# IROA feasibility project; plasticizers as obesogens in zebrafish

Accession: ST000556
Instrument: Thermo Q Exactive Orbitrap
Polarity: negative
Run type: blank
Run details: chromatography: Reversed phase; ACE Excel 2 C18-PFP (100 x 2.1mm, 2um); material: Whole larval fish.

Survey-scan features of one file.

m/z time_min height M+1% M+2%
112.015 0.05 1.0e6 - -
135.043 0.05 3.5e5 - -
120.032 0.05 2.6e5 - -
112.999 0.05 2.3e5 - -
93.020 0.06 2.2e5 - -
160.842 0.06 4.9e5 - -
162.839 0.06 4.4e5 3 -
132.868 0.06 3.4e5 - -
134.865 0.06 3.2e5 - -
180.900 0.06 1.3e6 3 30
136.910 0.06 7.7e5 - -
170.870 0.06 6.9e5 - -
258.916 0.06 5.6e5 7 7
126.881 0.06 5.1e5 - -
172.867 0.06 4.4e5 - -
128.878 0.06 3.1e5 - -
138.907 0.06 2.5e5 - -
326.902 0.06 2.0e5 - -
190.928 0.07 9.1e6 4 2
146.939 0.07 8.2e6 1 1
336.859 0.07 1.8e6 10 10
308.863 0.07 1.3e6 9 10
102.948 0.07 1.2e6 2 -
187.929 0.07 7.4e5 - -
326.829 0.07 6.2e5 - -
188.933 0.07 5.6e5 - -
320.887 0.07 5.3e5 - -
143.939 0.07 5.0e5 - -
144.943 0.07 4.9e5 - -
180.974 0.07 4.8e5 - -
240.910 0.07 4.1e5 8 -
96.969 0.07 3.7e5 - -
408.787 0.07 3.2e5 - -
262.858 0.07 2.3e5 - -
334.862 0.07 2.2e5 - -
196.894 0.07 2.2e5 - -
189.931 0.07 2.0e5 - -
178.978 0.07 2.0e5 - -
298.835 0.07 2.0e5 - -
306.868 0.07 1.9e5 - -
